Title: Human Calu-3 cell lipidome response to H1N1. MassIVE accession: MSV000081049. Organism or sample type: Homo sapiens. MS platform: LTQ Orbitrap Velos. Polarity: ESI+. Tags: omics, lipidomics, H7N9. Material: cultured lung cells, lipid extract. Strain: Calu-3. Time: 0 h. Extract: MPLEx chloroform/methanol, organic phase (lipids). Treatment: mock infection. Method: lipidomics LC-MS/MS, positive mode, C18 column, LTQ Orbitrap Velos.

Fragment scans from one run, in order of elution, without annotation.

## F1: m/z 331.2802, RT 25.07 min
mz = [95.0844, 98.9830, 107.0837, 108.0428, 109.0996, 121.0993, 123.1157, 133.0995, 135.1145, 175.0117, 177.1607, 191.1764, 203.1038, 217.1906, 231.2087, 247.1648, 261.1806, 271.2392, 295.2364, 304.9415, 313.2482, 313.3253];
intensity = [14, 100, 10, 49, 18, 16, 11, 16, 12, 11, 13, 20, 19, 19, 21, 14, 9, 25, 13, 20, 24, 56];

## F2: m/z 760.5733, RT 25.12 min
mz = [184.0126, 281.0867, 282.1868, 283.0509, 355.1867, 467.5368, 503.1641, 504.3712, 505.1469, 547.4341, 575.6305, 606.5467, 677.5157, 699.5763, 700.3507, 701.4495, 702.5797, 725.4034, 730.0854, 740.2086, 742.6805, 743.6754];
intensity = [100, 7, 2, 3, 2, 3, 3, 72, 4, 6, 6, 4, 3, 23, 5, 15, 8, 5, 3, 2, 21, 10];

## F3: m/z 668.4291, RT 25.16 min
mz = [369.2788, 412.1771, 413.1920, 482.5287, 525.2637, 536.0165, 540.4147, 557.3010, 607.3185, 608.3032, 609.4164, 612.7311, 613.3558, 632.7064, 650.5010, 651.4996, 659.5825];
intensity = [9, 8, 3, 2, 3, 2, 2, 8, 2, 3, 7, 10, 100, 4, 5, 6, 2];

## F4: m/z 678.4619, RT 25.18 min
mz = [183.9958, 184.9284, 619.4388, 622.4307, 635.3366, 660.3583, 661.4332];
intensity = [100, 3, 3, 4, 3, 8, 21];

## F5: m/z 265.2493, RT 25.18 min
mz = [95.0843, 97.0637, 97.0999, 109.0997, 111.0789, 111.1153, 121.0994, 123.1152, 125.0944, 135.1149, 137.1305, 139.1100, 149.1303, 151.1458, 163.1458, 165.1617, 177.1615, 222.9733, 223.9748, 224.9756, 247.2384, 265.2486];
intensity = [5, 2, 5, 4, 2, 3, 3, 3, 1, 4, 2, 1, 4, 2, 2, 1, 1, 19, 14, 1, 15, 100];

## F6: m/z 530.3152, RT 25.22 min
mz = [469.2718, 470.3217, 471.2497, 487.2835, 512.2854];
intensity = [100, 2, 3, 85, 18];

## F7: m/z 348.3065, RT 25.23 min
mz = [113.0578, 120.0152, 136.0599, 154.1183, 193.1297, 208.9660, 215.0288, 222.1030, 229.1388, 259.0180, 261.0344, 305.0204, 330.1984];
intensity = [13, 8, 100, 13, 7, 7, 11, 6, 8, 14, 12, 15, 8];

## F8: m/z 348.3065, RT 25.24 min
mz = [151.0696, 152.1981, 154.0499, 227.9243, 229.1460, 242.0918, 244.1157, 263.0475, 285.2575, 288.1087, 289.8842, 292.2610, 298.2602, 302.1640, 303.0650, 305.1233, 306.0684, 313.2749, 315.2795, 330.1675, 331.2265, 340.1826];
intensity = [35, 57, 20, 11, 19, 18, 10, 45, 20, 14, 13, 14, 20, 10, 14, 28, 33, 54, 18, 100, 89, 25];

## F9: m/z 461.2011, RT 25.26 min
mz = [233.2024, 235.2859, 293.2832, 312.2690, 341.3376, 357.3393, 358.3439, 376.2468, 401.2094, 402.1185, 405.2315, 417.2603, 418.3118, 419.3661, 430.7247, 441.2355, 442.2920, 443.3559, 444.3228, 457.3176, 458.3379, 459.1963];
intensity = [5, 10, 4, 9, 23, 6, 5, 4, 23, 7, 9, 12, 21, 16, 4, 6, 14, 65, 14, 10, 12, 100];

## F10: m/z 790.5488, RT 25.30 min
mz = [99.9128, 100.0852, 147.1855, 183.0431, 184.0704, 185.0744, 227.1135, 266.0680, 272.0849, 469.2451, 476.0039, 477.3162, 605.5430, 607.4923, 731.4783];
intensity = [4, 4, 5, 4, 100, 10, 11, 4, 5, 5, 4, 5, 7, 12, 7];

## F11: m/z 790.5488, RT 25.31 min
mz = [183.9942, 241.0605, 494.7080, 505.2951, 531.2640, 533.3319, 534.2391, 591.4955, 605.5017, 606.5625, 649.7418, 674.3138, 686.2731, 729.0726, 731.4655, 732.0793, 733.1804, 747.3208, 754.3286, 755.5433, 772.5150, 773.6052];
intensity = [17, 4, 7, 4, 5, 4, 6, 9, 100, 5, 7, 8, 6, 6, 93, 9, 11, 7, 7, 8, 30, 13];

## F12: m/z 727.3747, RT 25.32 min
mz = [146.9795, 184.0705, 220.9084, 282.3542, 292.1155, 335.7924, 369.1754, 392.9122, 488.2602, 489.2543, 521.4093, 522.4144, 543.3938, 543.4854, 544.3967, 544.4888, 557.1938, 613.2581, 667.3887, 668.3867, 669.3209, 678.3387];
intensity = [38, 40, 5, 4, 4, 4, 21, 4, 5, 5, 9, 5, 100, 9, 81, 6, 9, 45, 6, 9, 44, 4];
